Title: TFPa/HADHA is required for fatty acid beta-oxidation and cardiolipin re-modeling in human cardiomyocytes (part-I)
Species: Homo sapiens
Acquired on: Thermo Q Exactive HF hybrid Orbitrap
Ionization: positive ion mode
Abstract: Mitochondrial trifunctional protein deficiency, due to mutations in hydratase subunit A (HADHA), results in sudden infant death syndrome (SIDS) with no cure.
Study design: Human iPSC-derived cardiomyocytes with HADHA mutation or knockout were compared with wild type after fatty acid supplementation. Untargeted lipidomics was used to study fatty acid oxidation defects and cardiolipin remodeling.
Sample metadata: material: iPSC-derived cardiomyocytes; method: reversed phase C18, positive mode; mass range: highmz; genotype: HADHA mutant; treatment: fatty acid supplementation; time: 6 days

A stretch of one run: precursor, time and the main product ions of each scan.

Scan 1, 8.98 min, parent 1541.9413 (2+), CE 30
ms2 <- data.frame(mass_to_charge = c(278.9413, 300.9214, 304.2256, 461.2031, 597.1942, 619.1808, 623.2075, 645.1902, 899.4166, 925.4368, 1261.6913, 1539.1782, 1541.9382, 2087.8354),
  y = c(0.163, 0.083, 0.101, 0.317, 0.479, 0.308, 0.275, 0.105, 0.551, 0.581, 0.065, 0.059, 1.000, 0.055))

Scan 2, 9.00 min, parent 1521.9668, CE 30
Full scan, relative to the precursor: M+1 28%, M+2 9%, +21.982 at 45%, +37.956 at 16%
ms2 <- data.frame(mass_to_charge = c(79.0543, 81.0700, 93.0701, 95.0855, 198.9748, 278.9408, 296.9518, 304.2237, 461.2058, 600.5082, 626.5186, 713.1768, 922.4588, 1521.9592),
  y = c(0.111, 0.367, 0.101, 0.305, 0.388, 1.000, 0.292, 0.346, 0.129, 0.117, 0.142, 0.118, 0.281, 0.649))

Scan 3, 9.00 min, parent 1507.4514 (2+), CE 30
ms2 <- data.frame(mass_to_charge = c(81.0698, 95.0856, 100.2205, 278.9421, 296.9525, 304.2058, 599.4962, 625.5172, 895.4445, 1028.2249, 1111.4624, 1519.9360, 1887.6306, 1977.2894),
  y = c(0.198, 0.163, 0.141, 1.000, 0.186, 0.634, 0.212, 0.146, 0.251, 0.152, 0.147, 0.197, 0.156, 0.158))

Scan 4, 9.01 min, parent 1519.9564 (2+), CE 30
ms2 <- data.frame(mass_to_charge = c(81.0699, 95.0854, 198.9748, 278.9406, 296.9512, 461.2014, 597.1940, 599.5038, 625.5161, 877.4292, 895.4492, 903.4398, 921.4578, 1519.9550),
  y = c(0.247, 0.173, 0.382, 1.000, 0.423, 0.267, 0.148, 0.284, 0.201, 0.172, 0.363, 0.158, 0.284, 0.786))

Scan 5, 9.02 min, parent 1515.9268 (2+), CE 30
ms2 <- data.frame(mass_to_charge = c(124.9374, 198.9745, 260.9315, 278.9412, 300.9209, 304.2030, 356.5830, 461.2038, 597.1964, 619.1780, 797.4660, 899.4179, 1213.6930, 1515.9373),
  y = c(0.048, 0.052, 0.063, 0.156, 0.069, 0.222, 0.045, 0.322, 0.550, 0.330, 0.068, 1.000, 0.067, 0.934))

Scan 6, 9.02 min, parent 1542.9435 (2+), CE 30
ms2 <- data.frame(mass_to_charge = c(278.9418, 300.9212, 304.2289, 461.2020, 597.1969, 598.1983, 619.1753, 623.2079, 712.7062, 899.4175, 900.4225, 925.4359, 926.4326, 1542.9457),
  y = c(0.283, 0.135, 0.146, 0.249, 0.480, 0.133, 0.198, 0.196, 0.067, 0.373, 0.387, 0.349, 0.374, 1.000))

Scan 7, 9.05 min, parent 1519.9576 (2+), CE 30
ms2 <- data.frame(mass_to_charge = c(81.0700, 95.0854, 198.9739, 278.9408, 296.9499, 304.2219, 461.2032, 599.5034, 625.5179, 877.4268, 895.4390, 903.4435, 921.4654, 1519.9554),
  y = c(0.179, 0.103, 0.392, 1.000, 0.323, 0.214, 0.069, 0.258, 0.079, 0.246, 0.299, 0.246, 0.403, 0.926))

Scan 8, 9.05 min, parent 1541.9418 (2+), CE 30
ms2 <- data.frame(mass_to_charge = c(260.9284, 278.9399, 300.9227, 304.2038, 461.2025, 597.1949, 619.1783, 623.2125, 645.1873, 712.5247, 899.4224, 925.4359, 1261.7094, 1541.9410),
  y = c(0.066, 0.076, 0.056, 0.242, 0.273, 0.473, 0.234, 0.154, 0.087, 0.065, 0.546, 0.655, 0.070, 1.000))

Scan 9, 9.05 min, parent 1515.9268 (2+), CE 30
ms2 <- data.frame(mass_to_charge = c(70.1746, 117.5504, 278.9413, 300.9227, 304.1950, 304.2343, 402.7121, 461.2047, 597.1977, 619.1796, 899.4147, 1235.6857, 1515.9255, 1941.2529),
  y = c(0.050, 0.051, 0.118, 0.097, 0.126, 0.092, 0.053, 0.376, 0.574, 0.412, 1.000, 0.081, 0.904, 0.064))

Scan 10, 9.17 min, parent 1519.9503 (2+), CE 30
ms2 <- data.frame(mass_to_charge = c(81.0699, 95.0852, 198.9736, 278.9403, 296.9500, 304.2038, 378.3668, 461.2038, 597.1992, 598.1965, 623.5005, 710.9480, 901.4196, 1519.9529),
  y = c(0.087, 0.098, 0.274, 0.625, 0.109, 0.328, 0.074, 0.117, 0.085, 0.074, 0.105, 0.079, 0.099, 1.000))

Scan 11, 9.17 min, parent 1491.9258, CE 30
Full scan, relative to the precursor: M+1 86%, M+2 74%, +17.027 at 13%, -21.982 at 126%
ms2 <- data.frame(mass_to_charge = c(260.9303, 278.9413, 300.9224, 461.2031, 463.2191, 571.1779, 597.1957, 599.2092, 619.1749, 873.4031, 875.4153, 899.4068, 901.4322, 1491.9303),
  y = c(0.223, 0.293, 0.179, 0.259, 0.177, 0.184, 0.422, 0.233, 0.217, 0.407, 0.158, 0.218, 0.320, 1.000))

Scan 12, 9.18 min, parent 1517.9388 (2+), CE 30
ms2 <- data.frame(mass_to_charge = c(260.9312, 278.9397, 300.9224, 304.2109, 340.9550, 461.2036, 597.1970, 599.2113, 619.1752, 621.1897, 899.4158, 901.4332, 1237.7123, 1517.9393),
  y = c(0.084, 0.208, 0.089, 0.099, 0.037, 0.186, 0.351, 0.187, 0.256, 0.097, 0.576, 0.435, 0.081, 1.000))

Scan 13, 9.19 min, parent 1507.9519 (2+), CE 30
ms2 <- data.frame(mass_to_charge = c(198.9734, 278.9409, 304.1916, 304.2299, 461.2013, 597.1932, 601.5165, 899.4037, 900.4170, 901.4213, 902.4287, 1496.9427, 1517.9407, 1518.9287),
  y = c(0.330, 1.000, 0.217, 0.191, 0.388, 0.443, 0.177, 0.406, 0.177, 0.519, 0.169, 0.189, 0.263, 0.402))

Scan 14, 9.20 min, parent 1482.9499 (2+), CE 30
ms2 <- data.frame(mass_to_charge = c(198.9752, 274.9689, 278.9405, 296.9518, 304.1948, 304.2343, 346.5752, 601.5123, 713.0111, 897.4561, 1469.9037, 1470.9436, 1495.9524, 1640.7725),
  y = c(0.216, 0.282, 1.000, 0.374, 0.784, 0.461, 0.226, 0.233, 0.311, 0.432, 0.229, 0.219, 0.261, 0.232))

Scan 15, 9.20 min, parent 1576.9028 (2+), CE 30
ms2 <- data.frame(mass_to_charge = c(119.6448, 304.2258, 597.2006, 619.1794, 657.4138, 710.9969, 899.4062, 900.4119, 901.4219, 1060.0476, 1190.5282, 1518.9459, 1576.8815, 2075.7971),
  y = c(0.199, 0.647, 0.341, 0.259, 0.194, 0.263, 0.287, 0.267, 0.694, 0.195, 0.222, 0.834, 1.000, 0.192))

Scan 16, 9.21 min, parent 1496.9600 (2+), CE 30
ms2 <- data.frame(mass_to_charge = c(81.0699, 95.0855, 198.9742, 278.9407, 296.9512, 461.2047, 599.5037, 601.5180, 602.5237, 895.4477, 896.4496, 897.4618, 898.4638, 1496.9620),
  y = c(0.236, 0.224, 0.369, 1.000, 0.382, 0.180, 0.285, 0.361, 0.157, 0.223, 0.223, 0.222, 0.200, 0.969))

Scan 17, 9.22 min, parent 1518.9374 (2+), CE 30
ms2 <- data.frame(mass_to_charge = c(278.9398, 300.9233, 304.2141, 461.2041, 597.1974, 598.1996, 599.2142, 619.1738, 621.1935, 899.4171, 900.4230, 901.4301, 902.4370, 1518.9436),
  y = c(0.209, 0.127, 0.122, 0.193, 0.444, 0.142, 0.179, 0.186, 0.114, 0.313, 0.305, 0.334, 0.346, 1.000))

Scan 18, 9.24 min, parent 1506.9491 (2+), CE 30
ms2 <- data.frame(mass_to_charge = c(198.9749, 278.9398, 304.1974, 461.2043, 597.1921, 599.5017, 601.5161, 897.4684, 899.4124, 901.4338, 1495.9456, 1496.9467, 1517.9264, 1518.9406),
  y = c(0.393, 1.000, 0.382, 0.592, 0.414, 0.329, 0.392, 0.199, 0.588, 0.606, 0.496, 0.201, 0.542, 0.507))

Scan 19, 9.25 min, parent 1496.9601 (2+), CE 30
ms2 <- data.frame(mass_to_charge = c(81.0699, 95.0855, 198.9744, 278.9407, 296.9515, 599.5035, 600.5053, 601.5189, 602.5212, 895.4510, 896.4526, 897.4655, 898.4645, 1496.9598),
  y = c(0.270, 0.226, 0.432, 1.000, 0.391, 0.286, 0.153, 0.277, 0.136, 0.207, 0.176, 0.188, 0.177, 0.843))

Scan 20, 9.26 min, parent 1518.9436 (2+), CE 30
ms2 <- data.frame(mass_to_charge = c(278.9395, 300.9225, 461.2057, 463.2195, 597.1952, 598.2022, 599.2101, 619.1782, 621.1957, 899.4171, 900.4209, 901.4355, 902.4352, 1518.9410),
  y = c(0.282, 0.187, 0.281, 0.138, 0.520, 0.178, 0.242, 0.304, 0.135, 0.548, 0.450, 0.494, 0.435, 1.000))

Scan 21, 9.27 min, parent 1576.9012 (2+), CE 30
ms2 <- data.frame(mass_to_charge = c(278.9413, 304.2169, 597.1915, 599.2101, 619.1707, 899.4134, 900.4160, 901.4257, 902.4319, 1517.9197, 1518.9178, 1576.8885, 2071.2505, 2147.9668),
  y = c(0.260, 0.899, 0.328, 0.264, 0.231, 0.334, 0.639, 0.644, 0.273, 0.257, 1.000, 0.650, 0.195, 0.209))

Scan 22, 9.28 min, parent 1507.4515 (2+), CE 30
ms2 <- data.frame(mass_to_charge = c(198.9743, 278.9410, 296.9515, 304.2085, 461.2018, 597.1985, 599.2077, 601.5153, 899.4049, 901.4235, 1495.9436, 1496.9191, 1517.9415, 1518.9231),
  y = c(0.560, 1.000, 0.466, 0.411, 0.596, 0.697, 0.374, 0.484, 0.617, 0.568, 0.471, 0.497, 0.785, 0.570))

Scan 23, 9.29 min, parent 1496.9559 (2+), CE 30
ms2 <- data.frame(mass_to_charge = c(81.0699, 95.0856, 198.9740, 278.9405, 296.9513, 599.5025, 600.5037, 601.5174, 602.5243, 895.4493, 896.4555, 897.4619, 898.4663, 1496.9622),
  y = c(0.251, 0.188, 0.366, 1.000, 0.403, 0.292, 0.232, 0.274, 0.214, 0.209, 0.174, 0.206, 0.178, 0.893))

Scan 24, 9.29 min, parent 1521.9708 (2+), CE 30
ms2 <- data.frame(mass_to_charge = c(81.0698, 95.0857, 198.9742, 278.9401, 296.9510, 304.2172, 599.5012, 601.5168, 627.5368, 895.4474, 897.4573, 903.4517, 923.4706, 1521.9675),
  y = c(0.125, 0.225, 0.258, 1.000, 0.345, 0.284, 0.221, 0.087, 0.094, 0.209, 0.114, 0.086, 0.099, 0.897))

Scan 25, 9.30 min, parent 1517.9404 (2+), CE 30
ms2 <- data.frame(mass_to_charge = c(260.9314, 278.9395, 300.9234, 304.1972, 461.2029, 463.2225, 597.1955, 599.2144, 619.1772, 621.1965, 899.4202, 901.4363, 1237.7035, 1517.9388),
  y = c(0.076, 0.178, 0.080, 0.087, 0.207, 0.097, 0.360, 0.197, 0.274, 0.107, 0.535, 0.495, 0.101, 1.000))

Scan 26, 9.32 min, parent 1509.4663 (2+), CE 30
ms2 <- data.frame(mass_to_charge = c(82.2721, 95.0859, 111.9605, 198.9745, 200.2310, 274.9688, 278.9408, 296.9537, 304.2084, 401.0791, 599.4990, 1520.9189, 1543.8899, 1785.0292),
  y = c(0.143, 0.205, 0.160, 0.305, 0.172, 0.198, 1.000, 0.161, 0.895, 0.163, 0.243, 0.231, 0.220, 0.168))

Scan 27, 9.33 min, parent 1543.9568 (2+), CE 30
ms2 <- data.frame(mass_to_charge = c(260.9319, 278.9424, 300.9229, 304.2107, 461.2030, 597.1949, 599.2073, 619.1766, 623.2135, 899.4158, 901.4351, 925.4359, 927.4484, 1543.9564),
  y = c(0.076, 0.089, 0.153, 0.229, 0.189, 0.325, 0.091, 0.086, 0.073, 0.280, 0.302, 0.305, 0.321, 1.000))

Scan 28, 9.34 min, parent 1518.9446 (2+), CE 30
ms2 <- data.frame(mass_to_charge = c(278.9409, 300.9221, 461.2035, 462.2118, 597.1968, 598.1982, 599.2178, 619.1831, 621.1965, 899.4155, 900.4265, 901.4310, 902.4338, 1518.9398),
  y = c(0.299, 0.102, 0.227, 0.069, 0.371, 0.200, 0.102, 0.185, 0.076, 0.394, 0.344, 0.421, 0.364, 1.000))

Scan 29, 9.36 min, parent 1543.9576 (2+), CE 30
ms2 <- data.frame(mass_to_charge = c(198.9743, 278.9393, 304.2158, 461.2039, 487.2143, 597.1943, 599.2111, 623.2025, 645.1890, 899.4053, 901.4257, 925.4311, 927.4415, 1543.9609),
  y = c(0.092, 0.094, 0.235, 0.087, 0.066, 0.293, 0.083, 0.063, 0.079, 0.214, 0.224, 0.219, 0.168, 1.000))

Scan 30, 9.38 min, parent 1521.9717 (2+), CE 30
ms2 <- data.frame(mass_to_charge = c(81.0699, 95.0854, 198.9743, 278.9409, 296.9516, 304.2265, 601.5197, 712.5222, 879.4513, 897.4683, 921.4492, 923.4699, 1521.9712, 1987.2804),
  y = c(0.099, 0.100, 0.297, 0.788, 0.281, 0.256, 0.080, 0.132, 0.092, 0.097, 0.237, 0.131, 1.000, 0.096))

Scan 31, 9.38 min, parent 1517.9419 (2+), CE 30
ms2 <- data.frame(mass_to_charge = c(199.8027, 278.9406, 304.2143, 461.2017, 597.1954, 599.2053, 619.1797, 621.1906, 710.9460, 899.4120, 901.4323, 917.4137, 1517.9482, 2616.6709),
  y = c(0.097, 0.151, 0.394, 0.105, 0.520, 0.124, 0.316, 0.108, 0.133, 0.607, 0.651, 0.116, 1.000, 0.094))

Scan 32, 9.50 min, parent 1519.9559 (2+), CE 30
ms2 <- data.frame(mass_to_charge = c(260.9297, 278.9402, 300.9237, 304.2231, 461.2047, 463.2171, 597.1963, 599.2126, 619.1780, 621.1945, 901.4328, 1519.9541, 1954.5156, 2273.8936),
  y = c(0.052, 0.167, 0.049, 0.112, 0.072, 0.086, 0.168, 0.296, 0.069, 0.209, 0.772, 1.000, 0.048, 0.047))

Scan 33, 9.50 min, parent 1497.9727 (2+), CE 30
ms2 <- data.frame(mass_to_charge = c(81.0700, 95.0855, 109.1015, 198.9750, 278.9407, 296.9507, 304.2115, 463.2181, 599.2132, 601.5151, 743.4617, 879.4470, 897.4641, 1497.9695),
  y = c(0.194, 0.217, 0.090, 0.333, 0.867, 0.351, 0.233, 0.097, 0.068, 0.500, 0.087, 0.240, 0.714, 1.000))

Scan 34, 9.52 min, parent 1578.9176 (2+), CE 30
ms2 <- data.frame(mass_to_charge = c(129.9686, 242.1154, 246.3435, 278.9399, 304.2030, 463.2225, 599.2112, 710.9581, 901.4340, 902.4332, 1520.9619, 1578.9041, 2176.4292, 3131.1638),
  y = c(0.252, 0.217, 0.208, 0.223, 0.998, 0.283, 0.854, 0.267, 1.000, 0.793, 0.755, 0.423, 0.259, 0.260))

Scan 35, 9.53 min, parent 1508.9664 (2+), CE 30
ms2 <- data.frame(mass_to_charge = c(198.9746, 278.9408, 296.9519, 304.2121, 599.2121, 601.5151, 619.1801, 879.4542, 897.4533, 901.4280, 902.4306, 1497.9568, 1514.1925, 1519.9304),
  y = c(0.494, 1.000, 0.165, 0.571, 0.468, 0.199, 0.143, 0.240, 0.168, 0.726, 0.240, 0.223, 0.149, 0.446))

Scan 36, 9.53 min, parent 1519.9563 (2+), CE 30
ms2 <- data.frame(mass_to_charge = c(278.9405, 300.9230, 304.2048, 340.9536, 461.2007, 463.2175, 597.1989, 599.2092, 619.1799, 621.1934, 901.4343, 903.4472, 1239.7073, 1519.9583),
  y = c(0.171, 0.106, 0.143, 0.043, 0.114, 0.170, 0.213, 0.374, 0.126, 0.216, 0.985, 0.057, 0.049, 1.000))

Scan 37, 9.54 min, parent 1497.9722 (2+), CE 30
ms2 <- data.frame(mass_to_charge = c(81.0699, 83.0857, 95.0856, 135.1170, 198.9743, 278.9406, 296.9509, 461.2040, 463.2229, 601.5191, 743.4536, 879.4518, 897.4641, 1497.9751),
  y = c(0.147, 0.066, 0.137, 0.063, 0.326, 0.817, 0.327, 0.103, 0.090, 0.490, 0.109, 0.358, 0.551, 1.000))

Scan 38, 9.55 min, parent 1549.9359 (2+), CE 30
ms2 <- data.frame(mass_to_charge = c(79.9353, 80.9479, 232.1249, 278.9401, 304.1938, 304.2338, 418.6361, 599.2154, 901.4228, 902.4338, 1044.1252, 1519.9446, 1520.4275, 1520.9297),
  y = c(0.168, 0.200, 0.170, 0.284, 0.520, 0.252, 0.188, 0.307, 1.000, 0.306, 0.181, 0.343, 0.157, 0.288))

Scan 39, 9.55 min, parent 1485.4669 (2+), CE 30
ms2 <- data.frame(mass_to_charge = c(117.8589, 154.1475, 198.9738, 207.2150, 278.9403, 304.2139, 562.5154, 1128.6956, 1225.4192),
  y = c(0.189, 0.207, 0.213, 0.191, 0.380, 1.000, 0.204, 0.203, 0.215))

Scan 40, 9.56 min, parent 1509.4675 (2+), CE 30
ms2 <- data.frame(mass_to_charge = c(198.9748, 278.9415, 296.9505, 304.2270, 461.2011, 599.2081, 601.5217, 621.1942, 897.4529, 901.4374, 1497.9540, 1498.9656, 1519.9680, 1520.9333),
  y = c(0.524, 0.872, 0.220, 0.380, 0.196, 0.650, 0.514, 0.220, 0.537, 0.891, 0.557, 0.230, 1.000, 0.640))

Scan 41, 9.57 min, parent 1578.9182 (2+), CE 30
ms2 <- data.frame(mass_to_charge = c(150.7735, 278.9402, 304.2041, 346.3535, 463.2191, 597.1912, 599.2133, 621.1907, 901.4361, 902.4307, 1519.9341, 1520.9795, 1578.9196, 1869.2946),
  y = c(0.124, 0.211, 0.564, 0.129, 0.152, 0.136, 0.472, 0.156, 1.000, 0.680, 0.195, 0.840, 0.995, 0.129))

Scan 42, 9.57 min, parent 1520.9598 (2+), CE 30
ms2 <- data.frame(mass_to_charge = c(278.9409, 300.9237, 304.1965, 463.2171, 597.2009, 598.2056, 599.2086, 600.2142, 619.1798, 621.1920, 901.4336, 902.4393, 903.4553, 1520.9587),
  y = c(0.182, 0.070, 0.083, 0.124, 0.146, 0.075, 0.223, 0.115, 0.102, 0.152, 0.492, 0.440, 0.077, 1.000))

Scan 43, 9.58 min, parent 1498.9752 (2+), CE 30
ms2 <- data.frame(mass_to_charge = c(81.0699, 95.0854, 198.9741, 278.9407, 296.9527, 304.1958, 461.2053, 601.5178, 602.5247, 879.4543, 880.4500, 897.4584, 898.4668, 1498.9774),
  y = c(0.154, 0.112, 0.263, 0.599, 0.220, 0.067, 0.072, 0.244, 0.169, 0.128, 0.130, 0.247, 0.241, 1.000))

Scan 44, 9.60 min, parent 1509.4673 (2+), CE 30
ms2 <- data.frame(mass_to_charge = c(198.9734, 278.9405, 296.9512, 304.1965, 463.2164, 599.2114, 601.5234, 712.4666, 897.4564, 901.4363, 1497.9663, 1519.9403, 1520.9373, 1797.7690),
  y = c(0.335, 0.893, 0.245, 0.697, 0.219, 0.306, 0.213, 0.214, 0.343, 1.000, 0.214, 0.632, 0.288, 0.203))

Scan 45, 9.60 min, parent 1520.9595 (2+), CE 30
ms2 <- data.frame(mass_to_charge = c(198.9751, 278.9408, 300.9227, 304.2226, 461.2031, 463.2214, 597.1930, 599.2115, 600.2142, 619.1788, 621.1909, 901.4372, 902.4381, 1520.9612),
  y = c(0.055, 0.172, 0.117, 0.170, 0.132, 0.132, 0.215, 0.299, 0.150, 0.128, 0.185, 0.572, 0.496, 1.000))

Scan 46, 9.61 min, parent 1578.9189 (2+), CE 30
ms2 <- data.frame(mass_to_charge = c(225.1250, 278.9405, 304.1957, 304.2306, 463.2085, 597.1929, 599.2116, 619.1802, 711.0367, 901.4244, 902.4260, 1520.9285, 1578.8953, 2890.2244),
  y = c(0.213, 0.246, 0.378, 0.335, 0.199, 0.233, 0.399, 0.261, 0.321, 0.907, 0.770, 1.000, 0.751, 0.213))

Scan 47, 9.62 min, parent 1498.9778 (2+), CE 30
ms2 <- data.frame(mass_to_charge = c(81.0698, 95.0854, 198.9750, 278.9407, 296.9503, 304.1911, 304.2268, 601.5243, 602.5211, 879.4398, 880.4494, 897.4585, 898.4606, 1498.9698),
  y = c(0.203, 0.238, 0.357, 0.958, 0.368, 0.098, 0.200, 0.374, 0.248, 0.270, 0.215, 0.257, 0.334, 1.000))

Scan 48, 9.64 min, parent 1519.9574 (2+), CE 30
ms2 <- data.frame(mass_to_charge = c(198.9745, 278.9386, 304.1867, 304.2277, 461.2032, 463.2179, 597.1947, 599.2115, 619.1744, 621.1916, 899.4158, 901.4323, 903.4354, 1519.9600),
  y = c(0.086, 0.186, 0.080, 0.110, 0.079, 0.172, 0.306, 0.321, 0.073, 0.169, 0.074, 0.609, 0.065, 1.000))

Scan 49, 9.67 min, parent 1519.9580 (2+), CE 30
ms2 <- data.frame(mass_to_charge = c(278.9408, 279.5482, 304.2113, 463.2208, 597.1964, 599.2108, 619.1750, 837.6788, 899.4169, 901.4294, 903.4581, 1519.9524, 1729.3456, 2935.0574),
  y = c(0.131, 0.092, 0.488, 0.097, 0.110, 0.157, 0.108, 0.099, 0.125, 0.841, 0.119, 1.000, 0.102, 0.101))

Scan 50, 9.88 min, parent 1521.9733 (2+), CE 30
ms2 <- data.frame(mass_to_charge = c(278.9387, 304.1890, 304.2228, 463.2190, 597.1948, 599.2112, 621.1886, 711.0480, 879.2134, 901.4229, 903.4545, 983.9454, 1521.9723, 2892.8840),
  y = c(0.151, 0.107, 0.241, 0.117, 0.104, 0.616, 0.107, 0.150, 0.111, 0.539, 0.745, 0.109, 1.000, 0.118))

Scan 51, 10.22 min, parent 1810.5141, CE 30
ms2 <- data.frame(mass_to_charge = c(73.6398, 95.0855, 100.1896, 165.5036, 173.6685, 201.0613, 304.2221, 362.2154, 903.7426, 904.7439, 929.7550, 930.7601, 956.7677, 1345.5637),
  y = c(0.054, 0.089, 0.061, 0.057, 0.057, 0.055, 0.264, 0.059, 0.953, 0.809, 0.997, 1.000, 0.107, 0.075))

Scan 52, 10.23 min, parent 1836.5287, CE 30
ms2 <- data.frame(mass_to_charge = c(91.0539, 93.4575, 304.2216, 530.1461, 625.5170, 647.5072, 713.9713, 903.7335, 904.7413, 929.7584, 930.7643, 955.7784, 956.7726, 1021.7183),
  y = c(0.056, 0.054, 0.292, 0.052, 0.057, 0.052, 0.061, 0.193, 0.187, 0.974, 1.000, 0.343, 0.337, 0.057))

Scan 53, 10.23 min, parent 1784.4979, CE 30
ms2 <- data.frame(mass_to_charge = c(73.4243, 89.1680, 225.4872, 304.2155, 607.4484, 647.4914, 710.9642, 711.2820, 877.7226, 878.7177, 903.7400, 904.7441, 929.7539, 930.7593),
  y = c(0.052, 0.054, 0.052, 0.256, 0.053, 0.081, 0.073, 0.052, 0.371, 0.233, 0.929, 1.000, 0.256, 0.441))

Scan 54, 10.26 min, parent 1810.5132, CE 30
ms2 <- data.frame(mass_to_charge = c(81.0699, 138.0560, 304.1962, 333.4352, 599.5013, 647.4990, 710.9593, 830.6685, 903.7402, 904.7413, 929.7536, 930.7603, 955.7734, 1301.4987),
  y = c(0.063, 0.055, 0.247, 0.056, 0.079, 0.070, 0.056, 0.062, 0.853, 0.882, 0.891, 1.000, 0.071, 0.059))

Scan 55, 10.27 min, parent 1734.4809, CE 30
ms2 <- data.frame(mass_to_charge = c(85.5880, 85.7367, 121.3297, 159.4250, 304.2228, 388.7996, 463.3748, 714.0739, 763.3416, 827.7131, 903.7465, 904.7412, 929.7612, 930.7590),
  y = c(0.084, 0.073, 0.081, 0.075, 0.383, 0.071, 0.075, 0.144, 0.073, 0.098, 0.150, 0.304, 0.850, 1.000))

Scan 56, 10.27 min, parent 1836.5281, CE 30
ms2 <- data.frame(mass_to_charge = c(106.4557, 184.9117, 304.1903, 304.2235, 647.4991, 741.8406, 903.7365, 904.7466, 929.7597, 930.7641, 955.7719, 956.7727, 1014.4291, 1106.7037),
  y = c(0.080, 0.097, 0.106, 0.212, 0.099, 0.076, 0.155, 0.112, 0.840, 1.000, 0.315, 0.139, 0.086, 0.096))

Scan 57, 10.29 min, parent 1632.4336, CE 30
ms2 <- data.frame(mass_to_charge = c(71.3869, 73.3501, 110.2997, 137.0735, 169.6688, 293.5034, 304.2131, 344.9699, 414.0353, 713.9559, 827.7042, 828.7112, 900.1844),
  y = c(0.149, 0.173, 0.167, 0.129, 0.144, 0.151, 0.874, 0.151, 0.166, 0.278, 0.909, 1.000, 0.167))

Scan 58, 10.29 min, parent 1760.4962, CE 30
ms2 <- data.frame(mass_to_charge = c(94.1307, 173.5407, 304.1917, 304.2292, 358.6054, 467.6575, 549.1081, 853.7166, 854.7201, 929.7573, 930.7634, 955.7662, 956.7708, 979.6093),
  y = c(0.060, 0.065, 0.133, 0.137, 0.065, 0.068, 0.070, 0.141, 0.113, 1.000, 0.853, 0.396, 0.504, 0.069))

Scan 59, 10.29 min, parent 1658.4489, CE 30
ms2 <- data.frame(mass_to_charge = c(101.1527, 214.7094, 232.2607, 261.7773, 282.2856, 304.1893, 304.2286, 332.2040, 688.8127, 711.1110, 827.7101, 828.7083, 853.7189, 854.7257),
  y = c(0.072, 0.086, 0.084, 0.070, 0.098, 0.146, 0.141, 0.089, 0.083, 0.089, 0.695, 0.566, 0.904, 1.000))

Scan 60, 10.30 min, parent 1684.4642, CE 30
ms2 <- data.frame(mass_to_charge = c(95.0857, 189.6689, 304.2107, 374.5067, 474.6353, 571.4660, 827.7081, 828.7132, 853.7247, 854.7248, 879.7321, 880.7433, 939.1070, 1357.8025),
  y = c(0.059, 0.059, 0.321, 0.059, 0.057, 0.076, 0.096, 0.088, 1.000, 0.912, 0.314, 0.392, 0.059, 0.063))

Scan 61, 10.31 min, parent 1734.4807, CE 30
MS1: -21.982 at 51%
ms2 <- data.frame(mass_to_charge = c(72.9974, 107.1635, 109.4272, 205.1805, 304.2213, 350.3538, 433.7627, 828.7236, 903.7316, 904.7375, 929.7502, 930.7607, 1265.7887, 1560.9561),
  y = c(0.070, 0.095, 0.092, 0.080, 0.427, 0.096, 0.107, 0.094, 0.354, 0.202, 1.000, 0.872, 0.109, 0.098))

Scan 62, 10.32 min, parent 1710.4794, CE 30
ms2 <- data.frame(mass_to_charge = c(95.0853, 97.1013, 106.0311, 135.1161, 169.8739, 186.7765, 304.2064, 377.2486, 598.4948, 853.7237, 854.7319, 879.7384, 880.7436, 905.7293),
  y = c(0.117, 0.067, 0.075, 0.078, 0.074, 0.072, 0.335, 0.066, 0.077, 0.635, 0.557, 0.979, 1.000, 0.076))

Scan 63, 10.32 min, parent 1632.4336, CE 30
ms2 <- data.frame(mass_to_charge = c(89.1159, 304.1970, 479.2344, 507.0226, 827.5530, 827.7054, 828.7151, 896.3637),
  y = c(0.141, 0.765, 0.141, 0.147, 0.166, 1.000, 0.611, 0.141))

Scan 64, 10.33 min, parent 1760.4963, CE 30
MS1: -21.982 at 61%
ms2 <- data.frame(mass_to_charge = c(78.0250, 90.0008, 234.6278, 304.1998, 304.2417, 341.7641, 657.7055, 903.7351, 929.7628, 930.7654, 955.7721, 956.7659),
  y = c(0.082, 0.081, 0.113, 0.484, 0.179, 0.127, 0.101, 0.119, 0.832, 1.000, 0.155, 0.132))

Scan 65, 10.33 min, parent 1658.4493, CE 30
ms2 <- data.frame(mass_to_charge = c(76.5943, 83.8654, 95.0849, 112.7975, 304.2032, 571.4630, 711.0248, 827.7108, 828.7116, 838.2869, 853.7280, 854.7263, 930.4859, 1300.0214),
  y = c(0.065, 0.064, 0.072, 0.074, 0.362, 0.088, 0.065, 0.750, 0.579, 0.082, 0.977, 1.000, 0.075, 0.072))

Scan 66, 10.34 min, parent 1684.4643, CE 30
ms2 <- data.frame(mass_to_charge = c(94.8545, 95.0856, 304.2174, 549.4879, 575.5086, 597.4857, 598.4835, 599.5013, 827.7054, 828.7054, 853.7246, 854.7281, 879.7344, 880.7441),
  y = c(0.030, 0.039, 0.112, 0.039, 0.033, 0.101, 0.031, 0.032, 0.116, 0.079, 1.000, 0.996, 0.336, 0.373))

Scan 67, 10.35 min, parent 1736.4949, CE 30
ms2 <- data.frame(mass_to_charge = c(81.0700, 95.0857, 97.7453, 97.8564, 304.2147, 575.4993, 597.4839, 623.4973, 853.7271, 854.7281, 879.7415, 880.7445, 905.7584, 906.7573),
  y = c(0.059, 0.053, 0.032, 0.036, 0.063, 0.040, 0.058, 0.055, 0.149, 0.166, 0.955, 1.000, 0.282, 0.266))

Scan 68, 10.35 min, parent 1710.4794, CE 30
ms2 <- data.frame(mass_to_charge = c(81.0701, 95.0856, 123.1170, 304.2043, 575.5033, 576.5032, 597.4853, 599.5019, 853.7242, 854.7287, 879.7403, 880.7437, 905.7515, 906.7612),
  y = c(0.071, 0.095, 0.026, 0.101, 0.059, 0.028, 0.075, 0.032, 0.726, 0.642, 0.896, 1.000, 0.083, 0.081))

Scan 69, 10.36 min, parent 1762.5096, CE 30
ms2 <- data.frame(mass_to_charge = c(81.0700, 95.0857, 118.5321, 304.2044, 597.4836, 623.4974, 624.5029, 713.8145, 713.9385, 879.7432, 880.7430, 905.7546, 906.7587, 1197.9362),
  y = c(0.039, 0.108, 0.025, 0.152, 0.026, 0.094, 0.034, 0.043, 0.029, 0.707, 0.691, 0.994, 1.000, 0.025))

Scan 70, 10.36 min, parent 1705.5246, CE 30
ms2 <- data.frame(mass_to_charge = c(71.0852, 81.0696, 95.0853, 304.2002, 549.4908, 575.4979, 576.5057, 577.5201, 601.5186, 713.8829, 807.8095, 932.2175, 1491.9425, 1494.5919),
  y = c(0.183, 0.184, 0.221, 1.000, 0.267, 0.697, 0.375, 0.247, 0.269, 0.263, 0.179, 0.195, 0.187, 0.226))

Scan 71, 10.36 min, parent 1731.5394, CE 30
ms2 <- data.frame(mass_to_charge = c(81.0698, 95.0855, 116.3037, 123.1165, 304.1928, 575.5031, 576.5042, 577.5218, 601.5243, 602.5234, 603.5314, 710.9149, 1233.9811, 1587.5692),
  y = c(0.266, 0.255, 0.154, 0.157, 0.289, 0.781, 0.520, 0.327, 1.000, 0.297, 0.316, 0.200, 0.166, 0.152))

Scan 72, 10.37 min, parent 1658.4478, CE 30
ms2 <- data.frame(mass_to_charge = c(74.8210, 99.5785, 278.4574, 304.2262, 329.6001, 345.2475, 394.5387, 518.6931, 828.7103, 853.7197, 854.7355),
  y = c(0.212, 0.244, 0.216, 1.000, 0.218, 0.249, 0.260, 0.233, 0.316, 0.377, 0.497))

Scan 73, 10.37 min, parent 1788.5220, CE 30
ms2 <- data.frame(mass_to_charge = c(77.6305, 237.1115, 304.1935, 304.2332, 331.7080, 497.1953, 603.5346, 623.5096, 710.9720, 905.7567, 930.7551, 931.7593, 1422.1537, 1450.3088),
  y = c(0.035, 0.039, 0.111, 0.066, 0.036, 0.044, 0.048, 0.067, 0.045, 1.000, 0.037, 0.044, 0.038, 0.039))

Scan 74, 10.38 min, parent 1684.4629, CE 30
ms2 <- data.frame(mass_to_charge = c(75.4025, 77.9592, 116.7601, 197.8457, 304.2116, 314.1382, 359.8075, 614.7781, 713.7303, 827.7039, 853.7277, 854.7282, 879.7345, 880.7422),
  y = c(0.060, 0.067, 0.056, 0.059, 0.377, 0.059, 0.061, 0.061, 0.065, 0.078, 0.946, 1.000, 0.305, 0.373))

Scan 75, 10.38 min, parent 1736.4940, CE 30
ms2 <- data.frame(mass_to_charge = c(81.0700, 95.0856, 304.2111, 575.5008, 597.4827, 599.4974, 623.5033, 624.5021, 853.7270, 854.7274, 879.7404, 880.7434, 905.7556, 906.7589),
  y = c(0.081, 0.080, 0.056, 0.049, 0.064, 0.049, 0.076, 0.049, 0.189, 0.223, 0.895, 1.000, 0.417, 0.418))

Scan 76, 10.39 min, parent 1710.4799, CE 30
ms2 <- data.frame(mass_to_charge = c(81.0701, 95.0860, 304.2087, 575.5024, 577.5234, 597.4827, 623.4975, 853.7252, 854.7256, 879.5487, 879.7402, 880.7430, 905.7577, 906.7583),
  y = c(0.072, 0.070, 0.100, 0.076, 0.022, 0.070, 0.032, 0.684, 0.627, 0.039, 0.924, 1.000, 0.115, 0.076))

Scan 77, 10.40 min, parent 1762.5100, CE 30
ms2 <- data.frame(mass_to_charge = c(81.0699, 95.0853, 100.6355, 100.7471, 304.2218, 597.4881, 601.5186, 623.5006, 624.5045, 625.5137, 879.7402, 880.7448, 905.7560, 906.7593),
  y = c(0.058, 0.093, 0.030, 0.026, 0.073, 0.044, 0.045, 0.088, 0.058, 0.026, 0.824, 0.702, 0.991, 1.000))

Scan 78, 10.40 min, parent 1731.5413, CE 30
ms2 <- data.frame(mass_to_charge = c(81.0700, 109.1013, 136.8609, 304.1944, 575.5019, 576.5078, 577.5158, 578.5194, 601.5186, 602.5260, 603.5366, 710.9789, 713.8903, 749.6263),
  y = c(0.347, 0.153, 0.127, 0.410, 0.606, 0.244, 0.550, 0.156, 1.000, 0.167, 0.449, 0.148, 0.144, 0.124))

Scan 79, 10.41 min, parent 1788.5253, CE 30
ms2 <- data.frame(mass_to_charge = c(81.0700, 95.0853, 100.7471, 304.2202, 601.5178, 623.4992, 624.5027, 625.5125, 905.5499, 905.7552, 906.7603, 906.9667, 931.7630, 932.7675),
  y = c(0.050, 0.052, 0.032, 0.078, 0.031, 0.104, 0.032, 0.060, 0.029, 0.994, 1.000, 0.027, 0.077, 0.058))

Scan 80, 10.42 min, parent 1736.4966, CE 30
ms2 <- data.frame(mass_to_charge = c(95.0856, 304.2205, 354.1814, 601.5167, 623.4996, 710.8769, 853.7382, 854.7247, 879.7402, 880.5665, 880.7447, 905.7585, 906.7623, 1426.9606),
  y = c(0.057, 0.144, 0.037, 0.042, 0.047, 0.061, 0.216, 0.199, 0.994, 0.040, 1.000, 0.298, 0.462, 0.038))

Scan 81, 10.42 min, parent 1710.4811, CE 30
ms2 <- data.frame(mass_to_charge = c(84.1282, 85.4160, 85.7835, 143.9241, 304.2067, 438.9842, 710.8715, 853.7228, 854.7324, 879.7316, 880.7366, 905.7547, 1002.5995),
  y = c(0.108, 0.092, 0.086, 0.096, 0.460, 0.104, 0.126, 0.443, 0.617, 0.808, 1.000, 0.207, 0.102))

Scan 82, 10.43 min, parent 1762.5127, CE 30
ms2 <- data.frame(mass_to_charge = c(81.0696, 95.0855, 304.1960, 623.4977, 624.5016, 625.5139, 879.7408, 880.7429, 905.5536, 905.7552, 906.7590, 931.7635, 932.7701, 1207.1063),
  y = c(0.040, 0.057, 0.125, 0.066, 0.112, 0.048, 0.634, 0.654, 0.036, 0.976, 1.000, 0.039, 0.045, 0.037))

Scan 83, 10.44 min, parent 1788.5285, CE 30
ms2 <- data.frame(mass_to_charge = c(71.2192, 81.0698, 95.0855, 112.9107, 304.2263, 623.4969, 625.5140, 879.7408, 880.7399, 905.7548, 906.7566, 931.7653, 932.7839, 1561.9982),
  y = c(0.048, 0.051, 0.065, 0.039, 0.169, 0.051, 0.045, 0.195, 0.172, 1.000, 0.907, 0.194, 0.266, 0.047))

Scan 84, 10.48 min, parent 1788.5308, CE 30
ms2 <- data.frame(mass_to_charge = c(78.8817, 144.7655, 148.4165, 259.4742, 304.2254, 581.5756, 879.7357, 880.7348, 905.7574, 906.7596, 931.7708, 932.7695, 1094.0762, 1286.2859),
  y = c(0.057, 0.056, 0.051, 0.053, 0.276, 0.062, 0.326, 0.279, 1.000, 0.960, 0.594, 0.504, 0.050, 0.060))

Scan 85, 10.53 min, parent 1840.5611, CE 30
ms2 <- data.frame(mass_to_charge = c(87.6971, 157.7533, 253.3463, 304.1997, 905.7560, 906.7602, 931.7698, 932.7769, 957.7791, 958.7853, 1270.7723, 1530.8547),
  y = c(0.059, 0.053, 0.060, 0.337, 0.093, 0.107, 1.000, 0.936, 0.360, 0.278, 0.065, 0.075))

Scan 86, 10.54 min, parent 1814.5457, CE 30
ms2 <- data.frame(mass_to_charge = c(85.6979, 304.2183, 647.5748, 710.8670, 880.7429, 905.7523, 906.7515, 931.7719, 932.7724, 957.7828, 958.7849),
  y = c(0.099, 0.490, 0.097, 0.112, 0.120, 0.671, 0.615, 1.000, 0.875, 0.201, 0.370))

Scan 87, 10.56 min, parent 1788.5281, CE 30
ms2 <- data.frame(mass_to_charge = c(76.3663, 95.0852, 304.1990, 310.1076, 649.5159, 710.9305, 746.3553, 879.7379, 880.7412, 905.7558, 906.7593, 931.7698, 932.7746, 1263.5627),
  y = c(0.066, 0.078, 0.208, 0.070, 0.110, 0.088, 0.075, 0.378, 0.353, 0.966, 1.000, 0.617, 0.702, 0.081))

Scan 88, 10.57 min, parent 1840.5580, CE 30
ms2 <- data.frame(mass_to_charge = c(304.2019, 649.5150, 675.5276, 676.5341, 714.0126, 905.7549, 906.7557, 931.7722, 932.7767, 957.7902, 958.7881, 1357.8108, 1511.0177, 1823.0436),
  y = c(0.228, 0.058, 0.048, 0.046, 0.065, 0.313, 0.361, 0.893, 1.000, 0.595, 0.680, 0.044, 0.044, 0.045))

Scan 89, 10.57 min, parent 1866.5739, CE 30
ms2 <- data.frame(mass_to_charge = c(81.0698, 95.9215, 108.4809, 160.8050, 202.0223, 304.1957, 583.9808, 710.8875, 745.7405, 843.8316, 931.7683, 932.7777, 957.7800, 958.7910),
  y = c(0.077, 0.072, 0.074, 0.073, 0.085, 0.159, 0.073, 0.128, 0.083, 0.081, 0.850, 0.681, 1.000, 0.829))

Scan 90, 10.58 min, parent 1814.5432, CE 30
ms2 <- data.frame(mass_to_charge = c(93.0702, 109.1008, 304.1905, 304.2340, 599.5090, 649.5139, 879.7345, 880.7327, 905.7545, 906.7558, 931.7731, 932.7749, 957.7921, 958.7873),
  y = c(0.049, 0.045, 0.113, 0.061, 0.050, 0.056, 0.102, 0.061, 0.738, 0.680, 0.979, 1.000, 0.181, 0.194))

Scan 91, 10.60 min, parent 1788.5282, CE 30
ms2 <- data.frame(mass_to_charge = c(97.7319, 235.5374, 246.3928, 304.2229, 599.4950, 710.8856, 879.7407, 880.7409, 905.7560, 906.7579, 931.7672, 932.7740),
  y = c(0.027, 0.030, 0.034, 0.096, 0.044, 0.045, 0.203, 0.225, 1.000, 0.886, 0.385, 0.313))
